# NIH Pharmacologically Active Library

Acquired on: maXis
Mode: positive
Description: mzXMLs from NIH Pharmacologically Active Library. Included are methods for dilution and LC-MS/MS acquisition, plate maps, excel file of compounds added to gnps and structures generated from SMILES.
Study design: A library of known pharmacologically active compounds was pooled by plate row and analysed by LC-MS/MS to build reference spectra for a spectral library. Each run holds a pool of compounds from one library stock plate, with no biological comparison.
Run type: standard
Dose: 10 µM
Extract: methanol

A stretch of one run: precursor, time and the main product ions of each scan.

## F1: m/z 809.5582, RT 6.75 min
191.0252 40.0
285.8060 54.0
301.1407 39.0
310.8363 43.0
363.7411 44.0
463.0941 40.0
471.3625 52.0
477.4227 45.0
479.2770 46.0
485.3702 35.0
525.7721 34.0
528.7884 32.0
531.0701 44.0
531.3682 52.0
536.7819 36.0
598.3273 36.0
681.3560 32.0
809.5465 100.0

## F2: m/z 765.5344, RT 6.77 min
156.9584 15.6
265.0661 15.9
266.8058 9.4
296.9074 12.8
375.2599 10.4
377.1515 14.3
385.8038 10.7
410.4789 15.9
461.8184 12.8
464.3668 10.7
475.9059 11.3
553.5007 9.8
676.3619 9.4
677.0764 14.0
703.6984 11.0
719.4769 10.1
733.5964 11.6
765.5271 100.0

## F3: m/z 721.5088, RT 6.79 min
184.0210 12.0
205.0180 10.4
243.8502 12.6
273.1823 11.5
302.2122 12.9
312.3046 13.4
329.2060 13.4
330.1781 14.0
346.8676 12.3
374.3082 10.4
383.1935 10.9
439.2738 11.2
445.9943 11.5
567.6276 11.2
615.4875 12.3
685.4214 13.4
718.4289 10.6
721.5045 100.0

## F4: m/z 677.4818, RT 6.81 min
183.0692 6.4
188.1013 5.2
213.1157 5.9
246.8961 4.8
364.2877 5.0
430.7765 4.6
440.2170 5.3
454.4742 4.7
454.7628 5.9
455.2000 5.7
548.3294 5.9
548.5205 4.8
551.3326 4.8
553.2572 6.7
558.4093 5.8
607.3884 5.3
647.4586 5.0
677.4782 100.0

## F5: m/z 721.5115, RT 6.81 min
101.0568 14.6
107.9636 13.9
179.1134 15.8
250.1718 12.0
258.9677 12.3
306.9953 13.0
309.2032 14.2
313.0543 12.0
328.3254 13.6
331.3726 11.7
385.2373 12.3
411.2373 13.3
503.3040 11.7
545.3507 11.7
601.4420 13.0
685.4341 23.4
719.4983 28.5
721.5094 100.0

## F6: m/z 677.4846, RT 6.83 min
107.9718 8.7
169.1268 12.4
184.0318 8.5
184.8914 10.0
238.0485 9.3
257.0815 10.2
269.7233 8.5
355.4193 9.5
386.1915 8.9
400.3564 8.9
439.2112 8.5
479.5644 8.5
481.6631 8.7
557.4268 8.2
582.2686 9.3
643.3731 11.7
675.4668 10.4
677.4773 100.0

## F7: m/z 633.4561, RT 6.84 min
131.0154 6.3
208.0298 5.9
271.8750 5.6
293.1300 6.9
301.1544 8.1
304.2223 7.4
309.8334 6.2
336.1941 5.6
349.1659 7.0
349.2403 6.0
406.2919 5.9
437.1032 7.3
487.1957 6.2
520.7411 6.3
591.6131 8.3
619.4539 6.6
619.8353 6.5
633.4545 100.0

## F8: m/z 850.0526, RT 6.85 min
90.9794 28.0
149.9690 17.5
158.9671 17.5
201.0619 17.9
333.2665 21.0
383.9263 16.2
416.2207 15.7
417.0738 21.0
453.4056 21.8
503.7462 17.0
519.3886 17.9
563.9573 18.8
571.6557 16.2
622.1813 16.6
714.4994 18.3
721.3840 21.0
807.9982 100.0
847.9009 18.8

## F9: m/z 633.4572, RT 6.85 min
173.0916 4.8
239.1858 6.1
273.1397 5.0
277.0680 5.8
301.1403 6.6
320.8705 5.8
348.2550 6.3
353.2386 4.9
437.2285 7.5
461.1254 5.8
470.4981 6.1
486.3961 6.7
503.0491 5.2
561.2767 5.8
606.8666 4.8
620.9651 5.3
631.9041 5.2
633.4517 100.0

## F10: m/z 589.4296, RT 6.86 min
189.0112 7.0
234.8959 4.1
295.1812 4.1
309.2099 4.6
311.3028 4.5
317.1912 6.2
319.1081 6.3
348.2736 4.5
360.3097 5.6
384.8547 4.0
393.2169 5.1
436.0133 5.3
441.4954 4.4
475.7362 5.1
513.5804 4.7
524.0979 5.8
530.6658 5.8
589.4273 100.0

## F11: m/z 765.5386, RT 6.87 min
270.9895 20.7
301.2198 18.8
333.7460 17.8
344.1519 17.8
370.2910 17.4
383.1348 16.0
477.8048 19.7
489.8214 16.9
501.6529 18.8
510.4685 18.8
551.3530 16.9
556.2568 22.5
645.2064 18.3
678.4127 28.2
685.3998 16.4
685.4446 34.7
719.4763 16.9
765.5369 100.0

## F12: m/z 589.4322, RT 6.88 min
99.0480 5.0
155.0590 4.7
230.1221 4.7
272.2391 5.0
277.2071 5.5
288.1994 4.7
306.1760 5.1
333.2770 4.8
334.9760 5.5
337.0080 5.9
340.2455 4.9
351.1505 5.4
393.2125 5.6
396.8512 6.0
399.9100 5.9
493.2763 4.5
545.3640 5.4
589.4274 100.0

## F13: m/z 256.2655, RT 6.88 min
46.0121 15.9
102.0893 19.5
110.0184 19.5
116.1021 15.1
116.9249 20.7
148.1053 15.5
171.1033 15.9
172.1181 20.3
184.1045 16.3
186.1870 16.7
195.1010 17.1
199.9175 14.7
212.0997 14.7
223.2096 22.7
224.1442 15.1
230.1614 19.1
236.8858 15.5
256.2651 100.0

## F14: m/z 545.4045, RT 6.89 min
152.9497 12.8
155.0615 9.8
186.1137 12.6
203.1583 8.4
220.8992 9.1
233.0935 8.2
265.1208 9.6
266.1719 9.1
350.2001 8.4
357.9937 9.1
407.2147 10.3
416.2080 9.1
472.2393 11.4
489.3545 10.5
529.2453 9.4
543.4601 8.4
543.5297 10.0
545.3976 100.0

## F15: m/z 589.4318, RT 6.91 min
95.0853 96.3
118.8785 100.0
166.1554 66.1
187.1115 68.0
246.9428 73.6
256.2617 75.5
295.2222 64.2
301.2266 77.4
306.1447 64.2
309.3148 58.5
463.8774 83.1
467.3948 79.3
469.3756 60.4
473.2779 98.1
475.2934 75.5
475.7231 60.4
574.3086 66.1
587.3986 94.4

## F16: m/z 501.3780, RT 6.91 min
102.0917 8.1
123.0836 8.6
148.0714 6.3
188.1802 7.5
195.1010 10.1
268.9097 6.6
287.9427 7.7
315.1915 6.5
323.2527 7.7
343.2441 7.0
349.2250 7.2
357.0567 6.3
380.3504 9.0
384.2145 7.4
421.2458 8.1
464.1647 8.8
486.7296 8.6
501.3754 100.0

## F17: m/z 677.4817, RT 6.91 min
110.0560 13.5
192.9221 13.8
289.9014 13.5
296.8453 14.5
323.8613 15.8
347.8614 13.5
363.1599 14.1
371.3180 13.8
399.2014 14.5
412.2828 14.1
414.2694 13.5
431.1272 13.5
456.1911 18.5
496.2579 13.5
496.7169 14.5
567.3756 14.8
640.4074 13.5
677.4794 100.0

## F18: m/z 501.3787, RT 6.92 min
107.9675 69.5
137.0052 76.2
141.0745 71.2
172.9449 89.8
184.8803 96.6
218.9394 71.2
220.8814 76.2
225.1703 72.9
226.9059 69.5
226.9508 91.5
262.2025 84.8
305.1250 71.2
305.1702 100.0
374.2575 74.6
426.3014 72.9
447.4406 71.2
449.3076 76.2
488.1926 86.4

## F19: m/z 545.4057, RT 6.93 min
137.1287 18.1
183.9532 16.6
187.9072 14.0
214.1567 15.1
218.9217 14.0
222.9182 18.4
225.1464 12.9
245.0229 16.6
283.2573 12.5
284.1624 13.3
348.8790 15.1
469.1086 20.3
477.2564 15.5
506.7696 13.3
520.0320 14.4
542.9496 22.1
543.3160 13.6
545.4025 100.0

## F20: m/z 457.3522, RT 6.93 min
111.0583 10.1
143.0767 9.7
162.0861 10.3
163.1469 8.7
179.0705 11.5
193.0492 9.9
197.0658 11.3
197.1328 8.9
203.1015 9.3
255.0638 13.8
256.0699 9.5
257.9178 9.1
261.1369 13.2
263.8552 8.7
343.2477 9.7
348.0283 9.7
455.2078 9.3
457.3460 100.0

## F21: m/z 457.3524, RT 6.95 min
119.0847 8.6
155.0045 9.5
160.0478 9.7
184.8831 8.4
193.0521 9.2
211.1125 10.5
218.1127 8.4
295.2004 9.7
309.2308 10.5
313.1983 9.9
325.1053 9.7
331.2164 8.2
352.0425 12.0
387.2361 10.1
397.3391 8.8
399.2934 8.4
409.8134 8.4
457.3509 100.0

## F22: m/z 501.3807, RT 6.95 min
147.1189 78.8
156.0818 66.7
159.1100 62.1
160.0830 54.5
163.1140 86.3
180.9933 56.0
185.9671 57.6
202.8917 83.3
225.1705 57.6
232.1404 100.0
281.1945 53.0
292.1831 59.1
389.8921 59.1
461.3133 72.7
468.0663 71.2
482.3399 69.7
499.2826 62.1
499.4086 56.0

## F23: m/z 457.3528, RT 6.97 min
161.0995 10.2
163.1319 8.0
183.1068 7.8
191.1763 6.6
199.1192 10.2
213.9415 9.2
235.0424 9.0
242.9713 7.8
261.1468 10.2
267.1178 7.6
282.1800 8.8
346.8119 7.2
357.9073 7.8
410.2932 7.4
413.2090 6.6
442.2862 10.7
455.4376 8.0
457.3488 100.0

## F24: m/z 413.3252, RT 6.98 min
109.1018 12.1
119.0870 16.4
123.1191 13.3
143.9232 17.6
147.1188 18.0
149.1399 21.9
156.0943 17.2
210.1305 12.5
226.1812 19.9
255.1066 12.9
311.6752 12.1
335.3842 14.1
371.2186 15.6
373.2345 11.7
410.2206 18.0
410.6520 14.1
411.2815 12.1
413.3200 100.0

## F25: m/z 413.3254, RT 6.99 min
131.0836 25.9
142.1001 27.1
147.1188 23.5
196.8816 21.8
215.1776 24.1
242.8659 22.4
251.0223 22.9
251.1800 32.3
277.9898 21.8
293.0787 21.2
301.1404 24.1
333.2772 21.2
366.4064 28.2
371.2322 25.9
396.2372 22.9
398.3495 22.9
399.2657 23.5
413.3243 100.0

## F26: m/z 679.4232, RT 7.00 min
311.2923 25.4
346.7896 25.4
357.7266 26.6
370.0614 23.7
424.2128 24.3
439.2091 27.1
455.1955 27.7
455.4121 27.1
495.2647 63.3
496.2712 40.7
552.3491 30.5
567.3251 26.0
607.4039 56.5
608.4023 42.4
677.0242 27.1
677.4068 49.7
677.4559 28.2
679.4283 100.0

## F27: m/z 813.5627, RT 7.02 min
107.9676 91.7
150.1274 85.4
152.1217 87.5
158.9544 68.7
185.7935 100.0
265.9610 75.0
299.0717 66.7
314.1219 91.7
331.0428 72.9
337.0922 68.7
341.0171 77.1
367.1916 75.0
405.8224 75.0
482.2920 81.3
573.5937 70.8
679.4655 68.7
700.2967 72.9
744.5635 77.1

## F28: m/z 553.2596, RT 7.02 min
109.0956 83.3
120.0903 66.7
151.0213 83.3
157.0481 78.3
177.1264 91.7
257.1196 73.3
285.0928 93.3
302.1670 100.0
317.9325 68.3
327.9935 70.0
336.2194 100.0
362.8643 86.7
372.2546 70.0
379.9975 76.7
479.2983 71.7
513.4002 68.3
550.5450 86.7
550.6323 71.7

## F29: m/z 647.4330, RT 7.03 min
69.9255 18.6
183.0960 16.5
184.8886 18.6
267.1214 16.9
285.1801 18.6
311.9423 16.5
327.9719 17.3
337.8636 16.5
376.2589 19.5
382.2082 16.9
391.3556 18.6
460.8264 18.6
499.3154 19.9
540.0323 25.1
601.4327 19.5
603.4534 16.9
612.9172 21.2
647.4371 100.0

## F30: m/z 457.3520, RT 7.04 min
123.1190 18.2
133.1012 11.1
135.1109 10.0
149.1365 10.5
183.0906 11.3
197.0995 9.7
227.0770 11.8
235.9801 16.6
249.7909 13.4
291.7514 9.2
302.1566 11.3
308.8706 10.8
313.1914 10.3
324.0585 11.1
369.2234 10.8
407.2671 9.5
454.3254 10.5
457.3511 100.0

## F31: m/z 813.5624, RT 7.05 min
146.9981 54.9
150.1299 100.0
151.1191 52.5
161.1197 53.7
203.0535 53.7
231.1227 47.6
246.9273 53.7
252.7438 47.6
265.0919 52.5
303.9410 45.1
379.2878 68.3
395.4492 58.5
401.2048 47.6
421.2624 61.0
447.7948 51.2
483.4247 46.3
729.3920 50.0
733.4990 47.6

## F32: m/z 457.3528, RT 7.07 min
137.0938 11.7
142.1570 23.1
163.1446 12.2
179.0547 12.0
203.1017 11.4
213.1649 12.5
228.0257 11.4
245.1104 11.1
289.0923 11.1
314.1996 11.4
357.3503 14.7
365.3100 12.0
370.2490 13.9
412.2062 11.4
440.3253 11.4
453.2697 16.6
454.4272 14.7
457.3485 100.0

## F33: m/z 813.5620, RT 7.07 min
147.0850 14.1
150.1303 19.1
154.1089 27.1
155.1359 14.5
171.0631 16.8
209.1190 17.9
299.2094 18.7
312.9449 14.9
360.3249 14.5
435.2159 15.3
441.3366 14.1
513.2694 19.1
670.1542 17.2
731.2045 16.0
766.4836 15.6
806.6021 14.9
810.5354 16.8
813.5705 100.0

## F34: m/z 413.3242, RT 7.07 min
107.0472 12.7
125.0634 11.9
127.9421 13.2
195.0039 11.6
197.0213 13.2
198.1291 16.7
217.2026 11.1
232.0677 11.3
258.0267 14.6
261.3269 11.3
325.2168 13.5
370.1150 11.6
372.2346 15.6
373.2575 13.2
405.2093 15.9
411.1644 12.1
411.3420 11.9
413.3201 100.0

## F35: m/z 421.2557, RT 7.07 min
97.0673 28.6
135.0462 25.4
149.0199 23.8
153.0542 100.0
188.1503 22.7
198.1207 23.8
202.1469 26.0
249.1094 24.3
250.1056 29.2
265.2701 23.2
286.1254 22.2
307.2288 23.8
352.6778 31.3
362.2353 24.9
383.2569 30.8
418.3418 22.7
419.2584 21.6
421.2542 22.7

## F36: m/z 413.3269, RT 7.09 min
78.0667 15.9
109.0998 13.9
133.0988 15.5
135.1248 15.1
150.1347 15.5
153.0581 15.1
219.2046 17.5
241.7783 14.7
245.2225 22.2
257.2344 13.5
280.1475 19.0
313.2054 13.1
327.2729 20.2
356.1021 19.8
373.7998 23.4
410.7164 15.5
411.3459 15.1
413.3243 100.0

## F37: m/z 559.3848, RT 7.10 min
107.0843 12.7
249.1621 13.3
252.8767 13.0
252.9811 11.8
264.1173 12.1
285.1927 12.4
298.1739 11.8
395.2037 12.1
397.0219 14.2
409.2777 15.6
427.3091 12.1
459.9679 10.9
488.3381 11.5
513.3710 13.9
521.3903 14.2
557.4404 11.8
557.4851 16.8
559.3801 100.0

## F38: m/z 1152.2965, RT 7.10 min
158.9669 34.7
237.1310 27.0
251.2052 33.3
265.9642 25.5
301.0609 27.7
359.0377 32.6
376.3128 25.5
378.3154 30.5
429.0718 27.7
452.0923 37.6
452.7655 43.3
523.6423 25.5
592.4309 28.4
685.4118 33.3
687.4490 25.5
866.3359 28.4
883.3661 27.7
1152.2915 100.0

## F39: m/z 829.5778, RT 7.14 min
101.0747 51.8
111.9537 44.6
184.8885 43.6
193.9630 43.6
290.8579 44.6
295.1025 47.3
306.1691 44.6
335.2292 56.3
410.2003 40.9
546.6337 40.9
651.6681 40.0
717.4327 100.0
754.4691 46.4
755.4909 68.2
756.5041 80.9
759.5453 43.6
773.5193 49.1
786.5541 50.0

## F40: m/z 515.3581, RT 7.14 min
70.9293 16.5
177.1184 20.7
193.0548 18.6
202.9995 14.9
206.1650 18.6
221.1449 15.7
223.0877 28.1
226.9869 21.5
227.0739 19.4
256.9759 14.1
309.2728 15.3
383.1659 16.5
383.2672 18.6
429.8018 15.7
459.1870 19.4
469.3374 19.0
473.3299 15.7
515.3544 100.0

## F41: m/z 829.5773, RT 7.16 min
137.0821 20.4
167.0597 22.7
172.8272 23.1
280.9342 22.7
288.0069 20.8
304.9792 21.3
315.9340 21.3
344.1851 25.9
685.4401 27.3
716.4549 30.6
746.3944 20.8
755.5001 100.0
755.5520 20.8
756.4817 45.4
757.5067 25.5
783.5762 22.7
811.5541 23.1
829.5725 44.0

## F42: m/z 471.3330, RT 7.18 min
112.9584 83.6
113.1044 92.7
117.0714 81.8
149.1317 81.8
166.1684 69.1
173.0943 80.0
174.0120 100.0
184.8805 78.2
225.1497 94.5
243.2072 89.1
272.8571 69.1
284.8140 80.0
304.1493 69.1
309.9734 89.1
315.1600 87.2
339.3177 72.7
416.2165 74.5
468.3896 80.0

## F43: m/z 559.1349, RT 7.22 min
109.0998 44.8
119.0870 50.5
135.0046 51.4
149.1245 38.1
242.8381 38.1
245.0358 37.1
259.9486 39.0
269.8671 40.9
365.9686 39.0
395.1724 40.0
433.1881 36.2
469.3206 39.0
514.3389 41.9
515.4137 43.8
517.3494 46.7
556.3618 36.2
557.4803 75.2
559.1284 100.0

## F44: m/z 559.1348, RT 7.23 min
132.9864 83.3
134.0074 70.3
193.2209 94.4
225.0452 100.0
226.0375 68.5
238.1651 74.0
286.0110 85.1
303.1580 81.5
306.1727 72.2
311.2678 79.6
356.0310 75.9
356.0735 94.4
357.0720 68.5
399.9541 72.2
497.8179 87.0
519.3929 70.3
555.8708 75.9
557.4500 70.3

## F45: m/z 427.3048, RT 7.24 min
126.9558 40.0
127.9264 25.5
132.9887 31.7
150.0616 34.5
150.0982 41.4
184.8859 28.3
185.1160 24.8
212.0303 39.3
212.1056 28.3
229.0969 29.0
242.1252 39.3
274.1242 26.9
325.2455 27.6
351.2664 35.2
370.9464 34.5
407.7815 44.1
425.4066 26.2
427.3066 100.0

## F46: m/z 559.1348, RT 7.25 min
99.1055 69.7
105.0693 89.3
158.9669 80.3
175.9575 80.3
187.9265 67.9
217.1028 73.2
225.0468 76.8
241.9145 100.0
244.1360 78.6
252.9748 71.4
255.2305 80.3
260.7448 78.6
266.1557 85.7
317.1273 75.0
486.2161 80.3
511.2602 96.4
520.3683 69.7
556.3976 69.7

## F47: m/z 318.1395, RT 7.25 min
91.0553 7.2
100.8967 8.4
114.0099 32.3
118.0640 7.0
119.1347 8.3
120.0816 9.6
121.0694 7.0
133.1013 22.9
135.1058 7.6
141.0219 100.0
143.0166 13.5
144.0226 10.4
144.0927 9.0
145.0883 7.7
148.1126 12.5
161.0987 14.3
162.1022 7.6
178.1256 23.9

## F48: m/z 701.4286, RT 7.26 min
133.0827 40.0
134.1041 37.5
177.1158 42.5
260.9280 32.5
305.1948 34.2
309.1924 35.0
341.0207 35.0
363.2662 43.3
538.1838 33.3
544.4164 39.2
561.2814 33.3
588.6681 37.5
589.2960 100.0
590.3400 40.8
617.3737 34.2
645.3638 84.2
658.8772 33.3
701.4262 73.3

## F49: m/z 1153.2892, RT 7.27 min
203.8767 32.8
226.9471 38.6
242.8503 41.2
312.2023 35.3
351.2588 32.8
374.1000 42.9
402.3171 29.4
494.2759 31.1
494.4308 29.4
494.4795 32.8
495.2897 31.9
495.3789 31.1
657.0750 31.9
685.4388 100.0
726.8086 43.7
852.5835 37.8
873.1387 34.4
1151.2856 80.7

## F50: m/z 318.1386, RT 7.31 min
62.0190 8.7
92.1238 7.4
103.0613 7.7
114.0114 33.6
116.0078 13.0
118.1440 8.9
120.0837 7.7
133.1001 9.9
135.1071 7.8
138.0950 7.4
141.0211 100.0
142.0305 11.8
143.0200 33.3
143.0833 7.5
146.0701 7.0
161.0946 18.6
178.1241 17.2
219.1987 7.7

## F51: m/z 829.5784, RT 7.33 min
175.0777 9.8
293.1911 12.7
535.3618 11.1
553.3972 9.6
624.4118 9.5
685.4362 9.6
687.4207 17.5
688.4423 9.5
716.4296 17.0
717.4455 24.8
726.5155 10.0
754.4965 20.4
755.4933 67.8
756.5101 100.0
757.4987 15.6
773.5056 15.6
774.5337 12.2
811.5679 15.4

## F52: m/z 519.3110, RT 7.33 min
117.0648 31.6
122.0965 26.0
137.1404 30.1
141.0462 24.0
157.0980 29.1
170.9875 28.1
184.8858 26.5
243.1361 40.8
256.1566 24.5
263.1801 22.4
271.1599 27.5
296.2530 23.5
351.1059 23.0
382.1926 28.6
407.7853 22.4
479.3466 22.4
517.4014 36.7
519.3037 100.0

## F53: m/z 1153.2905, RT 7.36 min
243.1296 6.2
333.8116 7.1
359.2227 6.1
362.1869 8.6
418.2411 8.2
419.2359 8.0
439.2110 7.3
474.3072 14.6
475.3214 7.7
496.2954 100.0
497.3055 10.4
663.4530 8.0
683.5131 6.8
685.4330 78.3
686.4365 13.8
1058.8452 6.4
1151.2838 17.8
1153.2765 17.3

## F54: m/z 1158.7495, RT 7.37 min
496.2952 100.0
497.2986 24.1
498.2957 6.8
607.3836 3.3
663.4416 3.4
685.4346 89.7
686.4373 66.7
687.4361 9.6
1156.3010 3.7

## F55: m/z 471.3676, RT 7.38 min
84.9912 7.1
109.1072 9.4
147.1167 8.7
150.0908 7.8
184.1397 8.7
217.7808 9.4
247.2056 7.4
250.0237 8.4
250.0634 100.0
251.0628 11.7
259.2686 9.2
276.2404 7.8
306.1291 46.3
330.3152 7.3
362.1849 54.8
363.1962 10.9
397.3114 8.1
437.2610 7.3

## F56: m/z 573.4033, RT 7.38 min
173.1230 74.5
188.0356 74.5
195.1261 74.5
251.1421 70.9
269.1775 69.0
276.1610 100.0
276.3000 100.0
307.2078 76.3
366.1169 69.0
448.3003 74.5
454.3423 74.5
474.6602 78.2
496.3002 76.3
515.4449 67.2
527.3836 67.2
545.3735 69.0
552.3630 96.3
565.9781 76.3

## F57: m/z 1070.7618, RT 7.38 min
70.0487 7.4
122.0625 6.8
165.0132 7.0
181.8834 6.8
221.1748 28.2
236.1648 9.6
250.1795 25.7
362.2940 19.1
411.3192 7.2
413.2534 14.6
469.9974 7.8
551.3157 6.7
607.3849 11.9
685.4390 100.0
686.4354 71.3
687.4408 14.6
688.4514 8.8
1068.7500 6.8

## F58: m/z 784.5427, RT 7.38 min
106.0669 16.8
107.0733 17.0
118.0900 11.2
118.1202 11.4
121.0869 9.1
122.0976 100.0
124.0854 22.7
272.9194 9.9
312.8815 9.1
362.0951 9.1
439.1970 9.3
495.2661 19.2
496.2636 13.5
497.3205 9.1
551.3288 15.2
607.3903 17.7
685.4224 13.0
691.4029 10.3

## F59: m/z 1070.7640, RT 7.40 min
109.1371 28.8
164.1069 19.3
178.1104 19.8
212.2389 19.3
221.1790 34.6
248.1641 24.7
250.1781 33.7
371.0996 21.0
406.3759 21.8
409.2750 21.4
410.3172 19.8
411.3262 26.3
413.2655 37.0
557.9433 19.3
653.6359 19.3
685.4356 100.0
686.0753 22.6
686.4316 60.1

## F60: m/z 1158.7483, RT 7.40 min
226.9526 25.6
241.1505 25.0
296.9277 23.8
324.3093 25.0
446.7550 27.3
453.9436 25.0
492.3575 24.4
494.4308 25.6
495.2965 27.3
496.2952 100.0
496.4254 23.3
497.2944 43.0
684.1530 26.2
685.4249 91.3
686.4391 59.9
1154.2736 33.1
1155.3108 40.7
1156.2847 23.8

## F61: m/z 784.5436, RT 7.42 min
118.0806 9.1
122.0975 100.0
123.0947 21.4
124.0878 34.6
294.0779 8.9
439.1958 26.4
452.2959 8.9
452.8050 11.0
453.3037 10.8
495.2637 12.9
496.2609 14.9
517.5485 11.4
551.3246 11.7
551.3403 14.9
552.3305 11.2
561.6967 11.0
607.3888 15.1
685.4353 18.6

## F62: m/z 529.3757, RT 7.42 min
46.9853 91.6
122.1075 69.5
155.0591 67.8
161.1324 74.6
165.8965 100.0
189.1673 74.6
209.1220 81.4
284.0286 86.4
295.1062 78.0
302.3159 69.5
316.1430 89.8
320.2185 71.2
329.7188 83.1
365.1086 76.3
375.0362 79.7
390.2462 96.6
525.2469 81.4
526.4153 67.8

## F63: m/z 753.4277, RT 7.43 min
44.9371 26.6
94.0673 22.0
95.0717 19.9
119.0566 23.2
221.0829 20.3
271.0814 19.5
282.1165 18.7
321.9875 17.0
377.8474 22.0
427.3011 20.3
495.2449 19.5
557.3937 21.2
670.4584 17.4
685.1271 18.3
685.4297 100.0
686.4302 73.4
687.4501 42.3
751.4167 21.2

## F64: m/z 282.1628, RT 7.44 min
105.0711 22.5
107.0508 47.9
108.0626 20.0
119.0864 23.3
120.0549 57.5
121.0651 26.1
123.0816 20.3
163.1133 19.5
180.0796 22.0
183.0678 60.7
196.0821 18.0
196.1145 23.0
197.0864 42.8
198.0979 37.0
226.0981 100.0
227.1029 33.9
266.1340 25.8
282.1623 26.8

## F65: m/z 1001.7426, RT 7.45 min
151.1143 6.5
193.1407 5.9
236.7421 5.7
296.1157 5.7
337.1086 9.7
339.2872 100.0
340.2921 22.9
341.2739 11.6
345.2274 6.2
495.2651 13.1
496.2701 6.4
551.3239 10.0
607.3956 8.1
663.4515 10.3
685.4286 22.5
686.4312 11.5
687.4469 5.8
709.3005 5.3

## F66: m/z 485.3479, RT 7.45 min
75.9361 66.1
121.0651 57.1
188.9785 66.1
217.1968 60.7
219.0192 53.6
243.1949 75.0
291.1128 89.3
297.2435 82.1
338.2005 58.9
349.2849 80.4
355.1754 100.0
398.6656 69.6
439.3363 64.3
446.1288 94.7
453.4225 57.1
472.4344 62.5
482.7731 80.4
483.3595 73.2

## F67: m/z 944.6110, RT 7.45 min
118.9980 30.4
282.1598 41.4
283.1270 28.2
283.9917 28.2
285.1168 45.3
285.2031 52.0
315.2342 27.6
439.2035 32.1
475.8885 30.4
495.2582 86.2
551.3265 91.7
607.3984 100.0
608.3916 91.7
663.4456 47.5
665.4536 29.8
685.4390 40.3
686.4266 38.7
692.3981 28.7

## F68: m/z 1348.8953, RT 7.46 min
685.4357 100.0
686.4373 47.4
687.4397 10.6

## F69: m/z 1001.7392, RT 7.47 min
219.0662 5.1
337.1019 5.2
339.2857 100.0
340.2906 46.3
341.2667 8.3
341.3091 7.1
342.2568 7.2
495.2559 8.2
496.2611 4.7
551.3293 5.7
552.3293 5.8
569.3212 5.2
607.3991 7.0
608.3983 5.7
663.4487 4.5
664.4573 8.2
685.4218 19.0
686.4312 8.4

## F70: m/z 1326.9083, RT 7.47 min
204.9210 7.4
398.1040 9.9
439.2041 25.3
440.1958 8.6
495.2634 95.6
496.2681 35.6
497.2614 8.0
551.3230 81.9
552.3306 35.2
554.3325 8.1
607.3893 100.0
608.3950 38.0
609.3978 17.4
610.4020 7.5
663.4551 91.9
664.4540 71.6
665.4505 10.5
685.4256 7.5

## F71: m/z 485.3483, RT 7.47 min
123.1190 63.8
135.9776 70.7
145.0644 72.4
153.1369 91.4
161.1450 62.1
244.2294 96.6
284.0822 88.0
305.0280 70.7
318.3088 56.9
353.2536 100.0
363.2891 60.3
372.9423 81.0
381.2633 63.8
395.2078 72.4
417.3703 75.9
419.0309 62.1
469.3290 62.1
483.3800 60.3

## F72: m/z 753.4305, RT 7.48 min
94.0633 48.8
117.0692 20.1
184.8940 16.8
327.1470 16.8
383.2712 16.1
495.2589 15.8
551.3193 17.9
624.4318 15.8
633.1005 15.4
685.4338 100.0
686.4282 67.4
687.4351 25.1
692.4127 15.8
692.9268 21.1
748.8110 21.9
749.5283 30.5
750.5181 21.9
751.5162 20.8

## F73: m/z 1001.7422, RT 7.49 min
165.1642 5.9
206.7657 6.4
339.2874 100.0
340.2883 31.8
341.2622 11.5
341.2948 13.5
342.2921 7.4
425.9527 6.6
495.2651 16.0
551.3309 11.0
552.3358 13.3
607.3828 12.3
608.3793 7.8
663.4515 10.2
685.4326 25.4
686.4366 15.0
686.4873 7.6
687.4418 6.8

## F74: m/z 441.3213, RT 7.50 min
135.0809 39.8
144.8535 39.1
149.1293 39.1
191.1531 45.1
222.0122 67.7
228.1430 42.1
262.0571 40.6
266.0325 69.2
267.0495 37.6
280.0677 38.4
295.0788 36.1
305.0941 45.1
311.1730 42.1
352.6786 92.5
353.6867 85.0
355.1715 37.6
366.2389 38.4
441.3171 100.0
